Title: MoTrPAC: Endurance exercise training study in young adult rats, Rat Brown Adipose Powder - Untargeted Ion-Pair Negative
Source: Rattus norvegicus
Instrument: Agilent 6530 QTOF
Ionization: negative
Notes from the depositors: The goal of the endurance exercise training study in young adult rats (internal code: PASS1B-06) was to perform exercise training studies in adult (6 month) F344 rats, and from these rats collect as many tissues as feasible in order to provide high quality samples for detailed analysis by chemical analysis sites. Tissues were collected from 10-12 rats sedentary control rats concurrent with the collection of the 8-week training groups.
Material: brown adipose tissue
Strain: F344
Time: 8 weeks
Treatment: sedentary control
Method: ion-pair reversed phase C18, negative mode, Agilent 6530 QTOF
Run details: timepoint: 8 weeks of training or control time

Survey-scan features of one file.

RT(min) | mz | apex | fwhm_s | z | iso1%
5.68 | 598.942 | 2.7e3 | 10 | - | -
5.68 | 431.962 | 2.6e3 | 8 | - | -
5.68 | 181.012 | 2.3e3 | 14 | - | -
5.68 | 518.887 | 2.1e3 | 9 | - | -
5.69 | 595.937 | 9.5e3 | 7 | 1 | 44
5.69 | 399.939 | 7.4e3 | 8 | 1 | 17
5.69 | 132.924 | 6.5e3 | 17 | - | -
5.69 | 111.009 | 5.6e3 | 6 | - | -
5.69 | 175.025 | 5.5e3 | 7 | - | -
5.69 | 384.973 | 4.9e3 | 7 | - | -
5.69 | 402.946 | 4.9e3 | 8 | - | -
5.69 | 85.030 | 3.8e3 | 5 | - | -
5.69 | 593.031 | 3.3e3 | 6 | - | -
5.69 | 451.009 | 3.2e3 | 6 | - | -
5.69 | 447.961 | 3.0e3 | 5 | - | -
5.69 | 270.978 | 3.0e3 | 9 | - | -
5.69 | 444.994 | 3.0e3 | 8 | - | -
5.69 | 580.971 | 2.4e3 | 5 | - | -
5.69 | 384.028 | 2.4e3 | 8 | - | -
5.69 | 509.031 | 2.3e3 | 5 | - | -
5.69 | 516.006 | 2.2e3 | 6 | - | -
5.71 | 449.974 | 1.0e4 | 9 | 1 | 24
5.71 | 369.007 | 8.4e3 | 7 | 1 | 11
5.71 | 380.030 | 8.1e3 | 6 | 1 | 24
5.71 | 586.097 | 6.4e3 | 6 | 1 | 30
5.71 | 533.185 | 6.3e3 | 4 | 1 | 26
5.71 | 365.036 | 6.2e3 | 7 | - | -
5.71 | 689.016 | 5.2e3 | 6 | 1 | 41
5.71 | 145.014 | 5.2e3 | 8 | - | -
5.71 | 57.035 | 5.1e3 | 7 | - | -
5.71 | 308.987 | 4.9e3 | 7 | - | -
5.71 | 481.942 | 4.6e3 | 9 | - | -
5.71 | 433.962 | 3.9e3 | 9 | - | -
5.71 | 251.017 | 3.7e3 | 6 | - | -
5.71 | 124.008 | 3.1e3 | 10 | - | -
5.71 | 189.004 | 2.7e3 | 6 | - | -
5.71 | 352.980 | 2.6e3 | 11 | - | -
5.71 | 255.011 | 2.6e3 | 12 | - | -
5.71 | 677.937 | 2.5e3 | 7 | - | -
5.71 | 669.013 | 2.2e3 | 6 | - | -
5.71 | 462.031 | 2.1e3 | 6 | - | -
5.73 | 141.017 | 4.7e3 | 17 | - | -
5.73 | 525.043 | 3.4e3 | 6 | - | -
5.73 | 575.938 | 2.6e3 | 11 | - | -
5.73 | 302.065 | 2.4e3 | 7 | - | -
5.73 | 521.044 | 2.2e3 | 8 | - | -
5.73 | 645.121 | 2.2e3 | 5 | - | -
5.73 | 466.976 | 2.2e3 | 9 | - | -
5.73 | 413.002 | 2.1e3 | 13 | - | -
5.73 | 399.028 | 2.1e3 | 11 | - | -
5.74 | 286.949 | 3.3e3 | 9 | - | -
5.74 | 526.998 | 2.6e3 | 8 | - | -
5.74 | 385.959 | 2.2e3 | 14 | - | -
5.78 | 471.106 | 3.2e3 | 7 | - | -
5.78 | 343.092 | 2.7e3 | 4 | - | -
5.78 | 531.127 | 2.2e3 | 6 | - | -
5.83 | 365.920 | 4.0e3 | 8 | 1 | 33
5.83 | 310.072 | 2.7e3 | 6 | - | -
5.83 | 251.975 | 2.6e3 | 11 | - | -
5.86 | 119.036 | 4.6e3 | 4 | - | -
5.86 | 234.977 | 4.3e3 | 7 | - | -
5.86 | 321.963 | 3.3e3 | 9 | 1 | 23
5.88 | 102.977 | 8.7e3 | 6 | - | -
5.88 | 459.052 | 2.8e3 | 6 | - | -
5.88 | 357.977 | 2.5e3 | 4 | - | -
5.89 | 437.071 | 1.0e4 | 4 | 1 | 10
5.89 | 308.099 | 9.4e3 | 7 | 1 | 13
5.89 | 455.082 | 5.3e3 | 4 | - | -
5.89 | 489.983 | 5.1e3 | 3 | - | -
5.89 | 591.177 | 5.1e3 | 4 | - | -
5.89 | 300.964 | 2.7e3 | 4 | - | -
5.91 | 447.958 | 9.4e3 | 3 | - | -
5.91 | 419.964 | 7.5e3 | 3 | - | -
5.91 | 483.979 | 5.3e3 | 4 | 1 | 37
5.91 | 185.013 | 5.1e3 | 5 | - | -
5.91 | 401.058 | 4.0e3 | 9 | - | -
5.93 | 209.031 | 1.0e4 | 8 | - | -
5.93 | 787.838 | 9.2e3 | 3 | - | -
5.93 | 163.026 | 8.9e3 | 6 | - | -
5.93 | 87.010 | 7.1e3 | 10 | - | -
5.93 | 396.001 | 5.8e3 | 4 | - | -
5.93 | 302.056 | 5.8e3 | 4 | - | -
5.93 | 759.724 | 5.2e3 | 5 | - | -
5.93 | 406.074 | 4.8e3 | 4 | - | -
5.93 | 857.701 | 4.2e3 | 4 | - | -
5.93 | 296.009 | 3.9e3 | 5 | - | -
5.93 | 314.019 | 3.7e3 | 3 | - | -
5.93 | 383.047 | 3.5e3 | 9 | 1 | 24
5.93 | 560.956 | 3.2e3 | 3 | - | -
5.94 | 888.630 | 8.0e3 | 4 | - | -
5.94 | 680.044 | 6.3e3 | 5 | - | -
5.94 | 790.653 | 6.1e3 | 4 | - | -
5.94 | 101.025 | 5.2e3 | 5 | - | -
5.94 | 544.797 | 3.7e3 | 6 | - | -
5.94 | 722.989 | 3.3e3 | 5 | - | -
5.94 | 103.004 | 3.2e3 | 6 | - | -
5.94 | 57.036 | 3.1e3 | 11 | - | -
5.94 | 288.998 | 2.4e3 | 6 | - | -
5.94 | 512.833 | 2.1e3 | 3 | - | -
5.96 | 488.879 | 1.1e4 | 5 | - | -
